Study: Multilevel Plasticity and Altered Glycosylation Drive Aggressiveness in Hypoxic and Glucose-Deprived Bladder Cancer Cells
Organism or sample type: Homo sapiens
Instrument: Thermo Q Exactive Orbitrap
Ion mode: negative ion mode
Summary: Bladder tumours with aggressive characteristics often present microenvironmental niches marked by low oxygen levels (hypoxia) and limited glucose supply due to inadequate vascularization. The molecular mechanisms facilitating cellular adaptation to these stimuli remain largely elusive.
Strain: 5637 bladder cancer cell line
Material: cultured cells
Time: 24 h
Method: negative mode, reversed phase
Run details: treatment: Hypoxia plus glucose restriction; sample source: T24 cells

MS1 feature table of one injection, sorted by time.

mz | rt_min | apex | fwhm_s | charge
101.9327 | 11.83 | 6.0e4 | 18 | -
158.0353 | 11.83 | 5.4e4 | 24 | -
230.1401 | 11.83 | 5.1e4 | 20 | -
138.8594 | 11.83 | 5.0e4 | 12 | -
335.1907 | 11.83 | 4.9e4 | 12 | -
354.2049 | 11.85 | 1.3e5 | 20 | -
216.8539 | 11.85 | 1.2e5 | 17 | -
555.2745 | 11.88 | 2.0e5 | 22 | 1
194.9967 | 11.88 | 1.4e5 | 58 | -
134.8520 | 11.88 | 5.8e4 | 22 | -
321.1737 | 11.88 | 4.3e4 | 9 | -
606.3814 | 11.90 | 3.1e5 | 5 | -
209.0126 | 11.90 | 3.1e5 | 107 | -
113.9254 | 11.90 | 2.6e5 | 26 | -
579.3620 | 11.90 | 1.2e5 | 5 | -
134.8888 | 11.90 | 9.9e4 | 38 | -
887.5165 | 11.90 | 5.6e4 | 28 | -
116.9317 | 11.90 | 5.2e4 | 21 | -
173.8285 | 11.90 | 4.8e4 | 11 | -
116.8937 | 11.90 | 4.1e4 | 7 | -
307.9948 | 11.92 | 7.9e4 | 225 | -
148.9059 | 11.94 | 3.6e5 | 44 | -
144.9228 | 11.94 | 3.3e5 | 227 | -
1048.6960 | 11.94 | 2.4e5 | 8 | 1
339.3278 | 11.94 | 1.0e5 | 14 | -
154.9649 | 11.94 | 7.0e4 | 25 | -
145.9230 | 11.94 | 5.5e4 | 12 | -
421.2280 | 11.96 | 1.1e5 | 14 | -
531.2745 | 11.96 | 6.0e4 | 14 | -
285.0090 | 11.96 | 4.6e4 | 25 | -
116.9331 | 11.99 | 7.6e4 | 10 | -
313.0794 | 11.99 | 6.7e4 | 17 | -
146.0179 | 11.99 | 4.5e4 | 16 | -
185.0578 | 11.99 | 4.1e4 | 24 | -
134.9355 | 12.01 | 4.1e4 | 12 | -
397.2277 | 12.03 | 3.8e5 | 14 | 1
225.0358 | 12.03 | 2.5e5 | 228 | -
459.3284 | 12.03 | 2.2e5 | 7 | 1
522.3238 | 12.03 | 8.4e4 | 8 | -
366.9856 | 12.03 | 6.0e4 | 41 | -
194.8558 | 12.03 | 3.8e4 | 13 | -
393.3752 | 12.05 | 1.0e5 | 20 | -
736.5526 | 12.05 | 5.0e4 | 7 | -
225.7962 | 12.05 | 4.9e4 | 26 | -
118.0115 | 12.05 | 4.2e4 | 8 | -
367.3593 | 12.07 | 1.9e5 | 20 | 1
441.2541 | 12.07 | 1.7e5 | 22 | -
763.5720 | 12.07 | 1.1e5 | 13 | -
365.3437 | 12.07 | 1.0e5 | 16 | -
478.2060 | 12.07 | 6.1e4 | 10 | -
182.9967 | 12.07 | 5.3e4 | 36 | -
750.5319 | 12.07 | 5.1e4 | 36 | -
557.2913 | 12.07 | 4.8e4 | 9 | -
218.9062 | 12.07 | 4.6e4 | 11 | -
859.5362 | 12.07 | 3.5e4 | 10 | -
132.9911 | 12.09 | 2.4e5 | 225 | -
140.9798 | 12.09 | 2.3e5 | 193 | -
116.9332 | 12.09 | 6.6e4 | 9 | -
125.0236 | 12.09 | 5.1e4 | 34 | -
135.0192 | 12.09 | 4.2e4 | 16 | -
128.9960 | 12.12 | 1.8e5 | 26 | -
208.0979 | 12.12 | 4.4e4 | 12 | -
109.0285 | 12.12 | 4.1e4 | 8 | -
158.9905 | 12.14 | 6.0e4 | 51 | -
182.9817 | 12.14 | 4.1e4 | 7 | -
134.0352 | 12.16 | 4.0e4 | 7 | -
876.5789 | 12.18 | 6.2e4 | 55 | -
848.5884 | 12.18 | 4.8e4 | 28 | -
154.9952 | 12.18 | 4.2e4 | 30 | -
349.2065 | 12.20 | 1.7e5 | 28 | -
829.5798 | 12.20 | 5.2e4 | 21 | -
533.2900 | 12.20 | 5.0e4 | 25 | -
137.0348 | 12.20 | 5.0e4 | 54 | -
150.0302 | 12.20 | 4.9e4 | 18 | -
854.5952 | 12.20 | 4.6e4 | 15 | -
762.5674 | 12.20 | 4.5e4 | 22 | -
188.0323 | 12.20 | 3.9e4 | 9 | -
116.9331 | 12.23 | 8.3e4 | 9 | -
774.5347 | 12.23 | 6.8e4 | 42 | -
112.9805 | 12.23 | 5.0e4 | 18 | -
163.0256 | 12.23 | 5.0e4 | 47 | -
791.5216 | 12.23 | 4.7e4 | 12 | -
146.9592 | 12.23 | 4.3e4 | 9 | -
93.0196 | 12.23 | 3.7e4 | 11 | -
152.9857 | 12.25 | 6.1e4 | 47 | -
138.8595 | 12.25 | 4.9e4 | 11 | -
529.3067 | 12.25 | 4.7e4 | 12 | -
148.0255 | 12.25 | 4.3e4 | 20 | -
369.3021 | 12.27 | 9.0e4 | 12 | -
307.1958 | 12.27 | 7.4e4 | 17 | -
303.2010 | 12.29 | 6.1e4 | 13 | -
133.0513 | 12.29 | 5.8e4 | 66 | -
653.3039 | 12.31 | 1.5e5 | 18 | 1
156.9911 | 12.31 | 6.6e4 | 29 | -
154.0140 | 12.31 | 6.4e4 | 204 | -
143.9066 | 12.31 | 5.9e4 | 20 | -
84.0080 | 12.31 | 5.5e4 | 14 | -
118.0194 | 12.31 | 3.9e4 | 10 | -
459.3283 | 12.34 | 2.7e5 | 9 | 1
138.9700 | 12.34 | 1.8e5 | 87 | -
